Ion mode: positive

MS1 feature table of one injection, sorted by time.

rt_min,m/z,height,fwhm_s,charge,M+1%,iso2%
13.93,114.016,1.3e1,8,-,-,-
13.93,111.976,8.9e0,5,-,-,-
13.94,153.965,1.3e1,3,-,-,-
13.94,161.990,6.1e0,4,-,-,-
13.94,140.954,1.9e1,6,-,-,-
13.94,607.586,7.1e0,4,-,-,-
13.95,138.985,2.3e1,9,-,-,-
13.96,578.564,2.2e1,7,-,-,-
13.96,117.962,1.5e1,6,-,-,-
13.96,101.961,8.1e0,5,-,-,-
13.97,223.992,7.4e1,6,-,-,-
13.97,112.517,3.5e1,11,-,-,-
13.97,224.996,2.3e1,6,-,-,-
13.97,126.973,1.1e1,3,-,-,-
13.97,414.419,5.1e0,6,-,-,-
13.98,141.980,7.8e1,3,-,-,-
13.98,141.001,5.3e1,5,-,-,-
13.99,510.492,1.1e1,5,-,-,-
13.99,291.906,1.0e1,5,-,-,-
13.99,142.995,2.8e1,6,-,-,-
14.00,113.019,3.7e1,8,-,-,-
14.00,619.597,9.5e0,4,-,-,-
14.01,243.887,3.1e1,4,-,-,-
14.02,143.962,6.7e1,5,-,-,-
14.02,103.959,7.1e0,7,-,-,-
14.03,143.964,7.5e1,14,-,-,-
14.03,101.073,2.7e1,12,-,-,-
14.03,592.589,2.4e1,4,-,-,-
14.03,313.911,1.8e1,5,-,-,-
14.04,146.981,1.1e1,4,-,-,-
14.04,153.961,9.3e0,3,-,-,-
14.05,145.958,2.9e1,12,-,-,-
14.05,142.990,2.4e1,5,-,-,-
14.05,438.402,2.0e1,3,-,-,-
14.06,165.993,3.5e1,5,-,-,-
14.06,520.479,1.1e1,4,-,-,-
14.07,284.906,1.9e1,6,-,-,-
14.07,163.990,8.1e0,5,-,-,-
14.09,112.519,4.7e1,6,-,-,-
14.10,113.967,2.4e1,12,-,-,-
14.10,337.284,2.1e1,5,-,-,-
14.10,534.501,1.2e1,6,-,-,-
14.10,377.317,7.8e0,4,-,-,-
14.11,564.587,1.9e1,5,-,-,-
14.11,125.961,1.2e1,6,-,-,-
14.11,567.568,9.1e0,4,-,-,-
14.12,144.987,2.2e1,4,-,-,-
14.12,607.636,4.1e0,6,-,-,-
14.13,128.956,1.1e1,5,-,-,-
14.13,102.034,7.1e0,8,-,-,-
14.14,506.452,1.3e1,5,-,-,-
14.14,108.025,7.1e0,6,-,-,-
14.15,279.230,7.2e1,3,-,-,-
14.16,112.520,4.2e1,6,-,-,-
14.16,187.988,9.1e0,5,-,-,-
14.17,140.997,4.9e1,7,-,-,-
14.17,165.992,2.6e1,4,-,-,-
14.17,158.968,2.1e1,4,-,-,-
14.17,295.884,8.1e0,4,-,-,-
14.18,465.263,8.0e1,4,-,-,-
14.19,143.964,7.2e1,6,-,-,-
14.19,100.012,2.2e1,12,-,-,-
14.19,101.063,1.9e1,7,-,-,-
14.20,526.452,2.3e1,4,-,-,-
14.20,648.647,1.3e1,3,-,-,-
14.21,270.102,3.0e1,3,-,-,-
14.21,312.271,5.6e1,4,-,-,-
14.21,145.966,3.6e1,5,-,-,-
14.21,666.640,7.1e0,5,-,-,-
14.21,528.562,7.1e0,3,-,-,-
14.22,733.440,4.6e1,4,-,-,-
14.22,494.455,2.5e1,4,-,-,-
14.22,304.980,1.5e1,5,-,-,-
14.22,578.541,1.5e1,5,-,-,-
14.22,101.507,1.4e1,20,-,-,-
14.22,543.210,9.1e0,5,-,-,-
14.23,447.256,8.7e1,5,-,-,-
14.23,100.507,6.6e1,5,-,-,-
14.23,178.994,1.8e1,2,-,-,-
14.24,592.574,2.2e1,6,-,-,-
14.24,536.526,1.8e1,6,-,-,-
14.24,596.616,1.6e1,4,-,-,-
14.24,421.354,8.1e0,5,-,-,-
14.25,676.659,1.0e1,6,-,-,-
14.26,443.336,2.7e1,4,-,-,-
14.26,117.968,1.4e1,4,-,-,-
14.27,110.022,3.2e1,10,-,-,-
14.27,165.992,2.6e1,5,-,-,-
14.27,101.072,2.6e1,7,-,-,-
14.27,551.543,1.6e1,5,-,-,-
14.27,143.966,9.3e1,5,-,-,-
14.27,464.427,2.9e1,4,-,-,-
14.27,540.187,2.5e1,10,-,-,-
14.28,270.097,3.3e1,6,-,-,-
14.28,145.948,2.3e1,3,-,-,-
14.28,576.533,1.8e1,7,-,-,-
14.28,114.011,1.0e1,5,-,-,-
14.28,100.958,8.1e0,5,-,-,-
14.29,138.979,3.0e1,6,-,-,-
14.29,110.017,2.6e1,4,-,-,-
